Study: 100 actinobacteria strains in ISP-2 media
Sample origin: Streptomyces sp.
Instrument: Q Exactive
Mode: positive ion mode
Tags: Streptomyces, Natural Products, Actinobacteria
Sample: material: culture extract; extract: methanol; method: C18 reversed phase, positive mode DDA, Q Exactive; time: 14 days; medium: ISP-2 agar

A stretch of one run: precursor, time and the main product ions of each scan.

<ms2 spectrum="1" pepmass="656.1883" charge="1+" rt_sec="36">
<mz_array>143.0818 151.0392 155.0818 165.0550 171.0767 183.0769 185.0384 192.0658 203.0665 220.0609 237.0544 240.0984 272.0881 278.0487 325.0979 343.1076 392.1455 402.1305 406.1367 420.1414 424.1470 442.1581 468.1081 477.1451 495.1552 523.1505 599.1667 656.1876</mz_array>
<intensity_array>94 30 28 19 69 18 14 91 30 100 18 26 21 22 23 23 20 24 48 48 60 23 73 37 25 23 26 53</intensity_array>
</ms2>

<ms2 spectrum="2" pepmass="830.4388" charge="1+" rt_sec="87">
<mz_array>147.0766 185.1652 229.0938 356.1207 373.1476 385.1843 410.1680 427.1938 438.1617 454.2031 455.1893 472.2159 523.2518 537.2302 540.2789 550.2623 551.2459 554.2580 568.2725 585.2997 601.2595 618.2820 622.3187 639.3475 650.3151 666.3561 667.3441 684.3723</mz_array>
<intensity_array>23 16 21 18 49 26 19 29 35 16 70 100 22 19 34 16 40 25 56 35 17 14 21 26 23 21 35 37</intensity_array>
</ms2>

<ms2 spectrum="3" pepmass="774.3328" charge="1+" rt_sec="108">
<mz_array>129.1025 130.0653 132.0811 143.0454 169.1338 188.0709 205.0975 213.0872 215.1395 216.1433 226.1190 241.0819 260.1034 274.1191 284.1035 285.0873 302.1141 303.0996 303.1168 320.1248 321.1282 338.1354 409.2088 455.2140 559.2731</mz_array>
<intensity_array>1 4 1 2 4 10 14 1 100 4 1 1 4 9 5 7 15 1 1 49 5 3 1 2 2</intensity_array>
</ms2>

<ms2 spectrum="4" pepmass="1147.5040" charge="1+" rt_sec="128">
<mz_array>159.0920 230.1140 231.1171 317.1460 356.1211 359.1351 374.1318 428.1933 473.1782 517.2767 527.2604 543.1844 545.2731 560.2113 584.2831 586.2113 618.2533 681.2988 699.3086 700.2671 718.2798 789.3143 865.3460 882.3779 883.3607 900.3858 901.3764 918.3940</mz_array>
<intensity_array>19 100 6 14 7 7 13 9 6 7 11 7 9 12 11 8 7 5 8 7 9 7 9 12 11 16 10 13</intensity_array>
</ms2>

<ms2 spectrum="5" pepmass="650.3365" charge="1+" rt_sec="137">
<mz_array>129.1024 157.0611 171.1133 175.0718 193.0824 199.1808 214.0828 227.1757 232.0934 243.1345 258.1455 270.1454 271.1489 284.1974 288.1560 299.1715 327.1671 345.1775 353.2191 363.1881 373.2458 401.2402 422.2405 430.2671 440.2511 458.2617 509.2735 552.1880</mz_array>
<intensity_array>8 5 5 19 8 7 6 8 9 4 7 100 7 4 46 4 12 16 5 6 7 9 5 4 5 6 4 8</intensity_array>
</ms2>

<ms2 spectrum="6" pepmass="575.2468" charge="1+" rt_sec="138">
<mz_array>120.0809 129.1024 130.0652 136.0760 137.0460 139.0868 157.0497 157.0975 159.0920 167.0816 170.0604 185.0924 187.1080 188.1115 229.1189 239.1032 245.1136 256.1296 274.1402 284.1972 285.0872 302.1139 326.1138 354.1092 372.1199 389.1466 478.1688 502.1903</mz_array>
<intensity_array>3 5 4 3 4 4 4 9 15 3 2 23 100 5 3 3 21 7 29 3 5 10 4 10 3 6 4 5</intensity_array>
</ms2>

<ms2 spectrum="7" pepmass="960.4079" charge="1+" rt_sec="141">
<mz_array>159.0919 173.0925 201.0872 258.1089 258.1241 260.1245 283.1408 284.1245 301.1513 302.1139 311.1355 329.1458 355.1605 357.1412 372.1892 389.1465 398.1679 400.1829 460.1837 469.2011 470.2052 497.2152 541.2406 558.2686 586.2637 701.2892 770.3117 788.3239</mz_array>
<intensity_array>60 100 24 75 49 65 22 23 29 27 58 52 28 23 27 49 27 50 43 22 29 25 37 39 53 22 25 45</intensity_array>
</ms2>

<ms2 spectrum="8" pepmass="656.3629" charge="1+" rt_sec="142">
<mz_array>183.1131 187.1081 188.1115 197.1287 199.0717 200.1396 211.1081 212.1034 215.1395 225.0873 225.1237 228.1348 243.1344 244.0933 267.0980 283.1406 284.1246 295.1295 301.1512 310.2130 312.1559 338.2080 356.2186 357.1773 369.2138 407.2296 425.2406 470.2615</mz_array>
<intensity_array>7 100 4 6 3 5 3 6 34 3 8 33 35 3 11 6 12 5 19 3 3 16 10 5 6 12 6 5</intensity_array>
</ms2>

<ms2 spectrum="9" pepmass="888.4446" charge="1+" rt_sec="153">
<mz_array>137.0460 172.0717 201.1237 230.1141 231.0981 261.0760 301.1148 311.1717 355.1256 369.1774 372.1517 394.1357 411.1617 412.1471 423.1880 429.1752 440.2141 479.2251 481.1685 483.2197 497.2360 498.1978 514.2633 524.2461 525.2304 542.2555 594.2535 611.2789</mz_array>
<intensity_array>44 26 22 46 43 28 34 28 24 39 25 35 22 100 19 29 35 19 36 21 50 31 36 20 35 27 71 69</intensity_array>
</ms2>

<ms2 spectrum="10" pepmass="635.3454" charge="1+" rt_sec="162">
<mz_array>110.0715 116.0707 120.0810 129.1025 130.0500 136.0759 156.0770 159.0917 173.1286 183.1495 187.1079 195.1129 199.1080 211.1445 213.1238 215.1391 217.1188 229.1552 233.0925 251.1031 279.0982 294.1816 296.1611 314.1716 315.1751 391.2348 419.2298 427.2561</mz_array>
<intensity_array>3 2 2 3 2 10 2 2 2 6 2 5 4 9 2 2 27 3 3 3 3 4 14 100 8 5 5 3</intensity_array>
</ms2>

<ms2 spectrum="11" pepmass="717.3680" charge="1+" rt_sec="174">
<mz_array>102.0551 148.0607 183.1132 201.1237 213.1601 225.1238 229.1188 230.1226 261.1450 296.1972 297.1815 314.2080 328.1873 340.1510 342.2030 358.1615 376.1723 425.2407 439.2195 443.2511 453.2354 457.2301 458.2334 471.2462 489.2572 525.2928 542.3195 570.3143</mz_array>
<intensity_array>2 7 2 37 3 3 100 5 19 3 7 4 5 10 19 14 2 6 3 6 3 40 6 7 3 3 6 4</intensity_array>
</ms2>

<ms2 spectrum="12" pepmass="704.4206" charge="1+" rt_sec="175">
<mz_array>145.0974 173.0924 173.1288 183.1131 201.1236 203.1394 254.1503 266.1503 284.1609 285.1645 302.1715 304.1871 337.1876 355.1984 355.2336 367.1984 373.2089 383.2296 385.2088 401.2403 420.2249 438.2355 456.2460 466.2669 484.2775 519.2933 537.3040 555.3150</mz_array>
<intensity_array>7 28 44 13 66 8 12 8 100 7 55 13 12 23 11 8 7 39 11 7 16 29 12 13 10 15 16 8</intensity_array>
</ms2>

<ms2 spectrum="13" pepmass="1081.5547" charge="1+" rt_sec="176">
<mz_array>183.1495 211.1444 243.1091 300.1313 306.2186 325.1876 328.1147 342.2134 385.1359 438.2725 453.2462 455.2985 459.2096 496.1688 510.2678 516.2309 549.3036 566.3310 623.3530 626.2793 644.2898 758.3329 835.4320 950.4584 951.4510 968.4696 1064.5265 1081.5538</mz_array>
<intensity_array>47 48 32 17 16 43 22 20 33 44 71 53 50 29 20 64 21 75 33 30 26 29 20 34 23 44 25 100</intensity_array>
</ms2>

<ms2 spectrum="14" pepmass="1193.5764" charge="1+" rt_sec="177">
<mz_array>136.0760 155.0817 173.0928 229.1550 256.1291 270.1086 284.1243 288.1197 303.1378 355.1621 367.1620 373.1739 385.1723 408.1868 426.1983 428.2147 438.2000 456.2101 490.1956 562.2528 569.2923 587.3049 588.3061 589.2609 750.3681 890.3958 1166.1162 1169.9570</mz_array>
<intensity_array>5 5 4 4 4 4 29 4 4 5 11 5 17 6 5 5 20 21 4 5 7 100 9 4 11 5 4 4</intensity_array>
</ms2>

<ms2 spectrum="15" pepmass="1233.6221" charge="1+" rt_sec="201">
<mz_array>157.1340 201.1237 254.1504 284.1608 298.1402 314.0990 355.1984 367.2343 413.1681 415.1823 429.1258 447.1365 459.1732 500.1624 528.1945 530.2099 599.2326 611.2310 613.2448 617.2429 629.2405 631.2568 682.2701 700.2782 712.3164 730.3280 795.3532 813.3636</mz_array>
<intensity_array>36 43 63 40 40 36 41 37 50 33 95 64 54 40 80 53 82 41 56 79 37 64 35 41 74 44 100 77</intensity_array>
</ms2>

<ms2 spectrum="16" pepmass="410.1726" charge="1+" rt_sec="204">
<mz_array>120.0809 165.0298 200.0355 203.1180 279.0778 297.0885 298.0919 313.1199 410.1729</mz_array>
<intensity_array>1 2 3 1 1 58 4 1 100</intensity_array>
</ms2>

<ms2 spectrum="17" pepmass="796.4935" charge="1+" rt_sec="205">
<mz_array>185.1652 187.1080 197.1286 200.1033 201.0873 213.1600 218.1140 228.1347 239.1758 265.1551 270.1816 284.1247 284.1973 301.1511 325.1876 355.2710 367.1986 383.2660 397.2818 398.2406 410.1727 414.2354 452.2874 480.2828 497.3094 565.3721 593.3669 610.3935</mz_array>
<intensity_array>15 83 16 30 25 16 56 26 13 14 77 17 46 28 38 53 13 57 18 17 17 100 41 37 19 38 16 18</intensity_array>
</ms2>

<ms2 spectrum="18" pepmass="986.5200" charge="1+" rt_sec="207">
<mz_array>127.0868 136.0759 155.0817 195.1131 229.1552 233.1288 243.1344 252.1347 261.1238 295.1661 349.1866 358.1765 376.1873 387.2033 392.2184 397.2102 415.1985 484.2563 489.2717 490.2757 512.2517 546.2930 625.3355 643.3462 644.3510 726.3817 744.3961 745.3961</mz_array>
<intensity_array>2 4 9 2 2 3 3 6 5 3 4 5 4 4 9 2 4 4 100 10 11 9 4 62 8 2 10 3</intensity_array>
</ms2>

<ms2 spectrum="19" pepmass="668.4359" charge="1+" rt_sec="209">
<mz_array>110.0714 120.0809 141.1024 157.1339 161.0923 169.0974 170.1008 183.1494 185.1287 186.1320 199.1806 211.1443 227.1757 229.1552 253.1914 254.1956 258.1452 259.1490 282.1815 298.2129 299.2165 340.2604 366.2757 371.2298 383.3019 395.2661 411.2975 466.3034</mz_array>
<intensity_array>2 1 11 4 5 43 1 2 40 2 4 4 4 3 23 2 100 6 4 88 6 2 3 9 9 2 4 2</intensity_array>
</ms2>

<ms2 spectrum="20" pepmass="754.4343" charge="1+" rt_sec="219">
<mz_array>107.0601 110.0716 115.0869 136.0760 153.0668 173.0925 183.1136 183.1495 184.1532 185.0923 201.1231 211.1442 213.0872 229.1554 231.0977 247.1292 269.1864 280.1661 281.1693 298.1768 313.1961 326.1718 344.1821 345.1843 383.2660 411.2603 554.3179 555.3204</mz_array>
<intensity_array>2 3 2 3 2 2 2 33 2 7 2 12 31 3 3 6 6 29 2 13 2 4 100 6 14 6 5 2</intensity_array>
</ms2>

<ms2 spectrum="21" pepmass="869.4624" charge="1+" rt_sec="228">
<mz_array>115.0869 183.1496 185.0924 201.1236 211.1445 213.0874 229.1187 231.0982 247.1295 270.1815 280.1653 298.1407 298.1768 308.1613 316.1509 326.1716 344.1824 345.1855 383.1935 384.2143 395.1933 413.2039 414.2079 480.2827 498.2933 508.2781 526.2884 554.3196</mz_array>
<intensity_array>2 28 12 3 11 28 5 3 5 3 3 5 8 5 7 10 100 7 5 6 12 17 2 2 3 3 7 7</intensity_array>
</ms2>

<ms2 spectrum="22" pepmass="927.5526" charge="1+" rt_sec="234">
<mz_array>181.0974 199.1080 216.1346 240.1346 246.1453 294.1817 312.1923 349.1876 353.2194 367.1985 383.2296 397.2818 425.2766 452.2515 462.2719 480.2824 496.3148 522.2927 533.3090 539.3199 540.3024 551.3198 565.3358 583.3462 593.3677 664.4041 670.4148 671.4178</mz_array>
<intensity_array>45 33 15 14 26 74 100 29 14 14 26 54 81 20 64 36 19 24 23 27 33 44 26 12 26 25 87 19</intensity_array>
</ms2>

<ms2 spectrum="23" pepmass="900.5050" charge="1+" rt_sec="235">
<mz_array>143.1182 171.1131 187.1081 215.1032 231.1708 272.1246 286.1403 325.1501 328.1870 343.1618 354.2027 357.2139 385.2090 386.2126 397.2091 401.1675 428.2511 440.1782 442.2308 453.2712 456.2457 484.2769 500.2365 539.2467 557.2576 571.2725 652.3304 670.3424</mz_array>
<intensity_array>6 15 9 26 8 18 100 6 8 33 7 19 54 7 7 6 6 8 11 6 8 9 8 10 20 14 6 22</intensity_array>
</ms2>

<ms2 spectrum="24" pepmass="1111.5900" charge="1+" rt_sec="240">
<mz_array>183.1496 185.0927 201.1237 211.1446 213.0874 243.1344 263.1395 280.1658 298.1765 316.1512 344.1823 345.1858 358.1614 427.1832 443.2508 445.1937 453.2715 455.2141 522.2923 540.2671 554.3195 558.2783 568.2988 626.3397 637.3214 655.3309 750.4055 768.4156</mz_array>
<intensity_array>14 6 5 10 19 5 4 4 7 6 100 7 15 11 5 6 6 4 4 6 15 10 7 7 7 15 5 8</intensity_array>
</ms2>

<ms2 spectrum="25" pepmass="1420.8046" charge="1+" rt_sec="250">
<mz_array>169.1339 183.1495 197.1289 199.1809 211.1441 270.1818 282.1814 315.1305 325.1873 355.2709 367.2344 383.2671 396.2247 415.2201 448.2198 465.2466 466.3023 493.2409 511.2519 512.2548 594.3600 596.3414 606.3235 624.3367 780.4252 834.4672 893.5088 1006.5944</mz_array>
<intensity_array>16 12 13 8 8 27 8 21 55 8 8 7 17 22 7 21 8 18 100 8 7 12 10 44 7 8 19 7</intensity_array>
</ms2>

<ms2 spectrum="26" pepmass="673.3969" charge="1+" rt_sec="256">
<mz_array>157.1338 171.1129 185.1288 185.1652 199.1808 200.1841 213.1601 227.1758 228.1792 239.1758 253.1913 277.1222 281.2229 284.1973 285.2011 298.2131 326.2444 340.2594 352.2600 369.2866 373.2156 383.3020 390.2062 391.2086 397.2816 411.2971 465.3442 489.2751</mz_array>
<intensity_array>8 4 47 13 58 4 31 56 4 24 7 13 4 100 6 16 7 4 10 24 3 3 40 3 23 5 4 11</intensity_array>
</ms2>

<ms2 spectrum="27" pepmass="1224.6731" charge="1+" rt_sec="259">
<mz_array>183.1494 199.1811 211.1446 213.0874 227.1757 296.1968 298.1761 324.2283 344.1823 358.1618 411.2234 411.2606 427.1837 443.2512 471.2469 513.2538 524.3445 539.3060 540.2687 554.3204 556.3340 558.2779 637.3194 653.3502 671.3619 681.3823 750.4039 768.4132</mz_array>
<intensity_array>7 4 10 19 7 4 6 4 100 10 4 4 6 4 9 4 4 4 8 15 5 5 4 4 6 4 3 8</intensity_array>
</ms2>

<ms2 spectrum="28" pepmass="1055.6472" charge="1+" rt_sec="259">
<mz_array>185.1287 242.1502 254.1502 257.1246 272.1607 296.1974 299.1719 314.2078 325.1877 353.1826 367.2345 370.2088 382.2091 385.2451 410.2039 424.2557 427.2307 438.2715 495.2935 498.3293 535.2884 540.3142 552.3148 570.3261 623.3528 754.4465 793.4579 811.4683</mz_array>
<intensity_array>23 22 44 27 28 20 32 29 34 22 100 32 22 80 31 29 43 22 27 28 23 21 73 24 26 21 25 25</intensity_array>
</ms2>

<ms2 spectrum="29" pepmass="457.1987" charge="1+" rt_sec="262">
<mz_array>199.1807 227.1759 231.1709 283.1454 301.1198 302.1233 395.1987 413.2089 414.2120 457.1986</mz_array>
<intensity_array>3 4 3 1 28 2 2 100 11 6</intensity_array>
</ms2>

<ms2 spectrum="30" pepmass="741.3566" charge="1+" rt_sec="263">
<mz_array>102.0552 109.0650 111.0806 117.0548 121.1013 136.0394 139.1119 149.0963 164.0344 167.1069 182.0451 185.1175 186.1207 209.0923 237.0873 238.0907 265.0822 266.0858 283.0928 331.1688 431.1824 449.1926 467.2030</mz_array>
<intensity_array>1 1 3 4 4 4 4 1 13 15 2 100 4 3 29 1 44 3 3 2 1 4 6</intensity_array>
</ms2>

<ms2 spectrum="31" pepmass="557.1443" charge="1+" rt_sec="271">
<mz_array>102.0551 130.0500 131.0533 184.9904 208.0066 224.0555 226.0171 238.0170 246.1340 254.0122 256.0277 263.0488 270.0070 276.0745 281.0594 284.0227 288.0176 297.0544 309.0543 312.0176 314.0331 325.0493 330.0279 343.0598 353.0444 371.0548 410.0914 435.1221</mz_array>
<intensity_array>4 100 3 3 11 2 2 3 3 5 15 2 14 4 10 24 4 3 19 8 5 10 2 5 3 7 3 2</intensity_array>
</ms2>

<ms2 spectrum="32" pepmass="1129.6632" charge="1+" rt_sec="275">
<mz_array>169.0974 212.1035 268.1660 283.1404 284.1971 286.1764 334.1767 339.2032 383.2659 397.2816 398.2401 438.2719 448.2200 452.2874 453.2909 456.2818 470.2978 524.3438 551.3555 565.3718 569.3668 583.3818 648.3717 665.3986 682.4503 761.4580 779.4671 796.4941</mz_array>
<intensity_array>19 17 23 14 23 9 58 65 13 9 10 15 22 100 10 11 18 14 24 40 17 9 9 10 9 10 10 10</intensity_array>
</ms2>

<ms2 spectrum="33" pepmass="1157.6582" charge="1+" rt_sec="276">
<mz_array>169.0975 212.1031 270.1818 283.1405 284.1970 314.1714 328.1872 334.1765 381.2137 382.2347 383.2657 385.2086 398.2407 448.2199 452.2883 470.2980 480.2824 484.2775 494.2978 498.2926 552.3401 553.3000 569.3674 579.3499 593.3672 597.3619 611.3765 710.4471</mz_array>
<intensity_array>47 35 21 20 39 44 21 100 17 18 35 69 17 45 29 16 60 46 20 74 23 17 21 18 27 65 34 20</intensity_array>
</ms2>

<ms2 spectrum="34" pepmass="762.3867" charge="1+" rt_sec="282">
<mz_array>120.0808 159.0589 160.0430 183.1496 184.1529 211.1446 256.0757 263.1388 265.0820 274.0861 279.1705 297.1926 308.1610 326.1181 343.1440 344.1468 358.2133 371.1391 372.1422 438.2181 439.2008 439.2249 456.2282 457.2308 466.2128 484.2238 485.2268 489.3076</mz_array>
<intensity_array>6 5 8 99 4 27 21 3 3 56 14 3 4 10 48 3 11 100 9 19 30 3 35 5 6 20 3 10</intensity_array>
</ms2>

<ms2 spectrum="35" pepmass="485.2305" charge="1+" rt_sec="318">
<mz_array>123.0807 164.0345 243.1707 301.1200 302.1230 311.1772 423.2292 441.2402 442.2434 485.2312</mz_array>
<intensity_array>1 1 1 29 2 1 1 100 14 6</intensity_array>
</ms2>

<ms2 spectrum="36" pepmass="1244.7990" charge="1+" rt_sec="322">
<mz_array>202.1229 219.1492 284.1973 348.1919 360.2291 369.2867 397.2834 431.2657 444.2613 461.2773 462.2721 473.3129 480.3181 482.3689 505.2784 510.3648 557.3459 598.3981 643.4189 692.4351 718.4136 735.4399 756.5029 839.5373 918.5989 971.6263 1070.6949 1201.7903</mz_array>
<intensity_array>100 20 54 27 42 17 40 14 14 13 36 37 16 15 17 30 15 18 36 24 20 18 32 20 14 20 23 29</intensity_array>
</ms2>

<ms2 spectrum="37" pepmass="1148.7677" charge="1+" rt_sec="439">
<mz_array>167.1178 168.1387 195.1130 227.1756 284.1968 296.1968 308.1974 314.2073 326.2445 327.2908 369.2873 393.2862 397.2809 409.2451 421.2813 422.2841 427.2933 492.2841 492.3190 493.3212 510.3651 522.3644 540.3756 563.3923 591.3871 592.3901 704.4714 817.5554</mz_array>
<intensity_array>6 16 19 5 8 5 52 11 5 4 4 11 7 5 83 6 5 5 100 9 6 5 4 7 60 8 40 10</intensity_array>
</ms2>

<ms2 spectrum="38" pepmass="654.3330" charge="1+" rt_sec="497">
<mz_array>337.0241 393.0868 469.1187 525.1810 526.1843 581.2440 582.2473 637.3066 638.3100</mz_array>
<intensity_array>2 3 2 28 4 100 19 35 8</intensity_array>
</ms2>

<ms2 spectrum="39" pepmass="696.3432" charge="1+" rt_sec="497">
<mz_array>337.0245 393.0869 469.1187 525.1810 526.1844 581.2440 582.2474 637.3066 638.3099</mz_array>
<intensity_array>2 3 3 32 4 100 17 28 6</intensity_array>
</ms2>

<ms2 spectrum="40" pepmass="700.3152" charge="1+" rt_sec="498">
<mz_array>123.0419 659.2886 660.2919 700.3155</mz_array>
<intensity_array>1 100 21 14</intensity_array>
</ms2>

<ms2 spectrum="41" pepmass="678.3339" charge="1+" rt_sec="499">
<mz_array>109.1014 123.0418 123.0805 337.0237 393.0867 469.1183 525.1808 526.1848 537.4884 538.4911 581.2439 582.2473 637.3065 638.3098</mz_array>
<intensity_array>2 1 1 2 4 4 37 6 18 3 100 21 19 5</intensity_array>
</ms2>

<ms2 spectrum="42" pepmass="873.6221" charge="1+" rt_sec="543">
<mz_array>148.1476 315.1567 441.2983 442.3016 455.3138 456.3174 482.3243 496.3395 531.4943</mz_array>
<intensity_array>1 3 100 15 94 18 2 3 1</intensity_array>
</ms2>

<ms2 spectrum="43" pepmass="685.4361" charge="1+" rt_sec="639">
<mz_array>117.0575 121.0624 123.0419 137.0574 139.0363 147.8900 153.8154 181.0835 193.0836 195.0989 209.0783 211.0941 223.0941 237.1104 239.7605 250.8099 251.0892 253.1049 253.1417 255.1201 267.1209 273.9332 341.1566 367.1727 597.7507 685.4364</mz_array>
<intensity_array>2 2 13 6 3 2 2 6 4 3 6 3 2 3 2 2 2 4 3 2 4 2 3 3 2 100</intensity_array>
</ms2>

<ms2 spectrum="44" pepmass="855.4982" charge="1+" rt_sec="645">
<mz_array>123.0418 132.9873 158.9645 226.9519 227.9547 240.9673 242.9259 243.9421 268.9802 286.9907 287.9939 294.9385 305.0011 311.0096 311.9282 327.0050 328.0170 362.9272 376.9432 378.9014 430.9143 437.2047 594.5562 595.5536 599.2552 693.4467 736.4875 855.4979</mz_array>
<intensity_array>2 1 4 24 1 5 9 3 2 100 2 1 4 2 1 1 2 6 2 2 2 1 2 2 1 2 1 34</intensity_array>
</ms2>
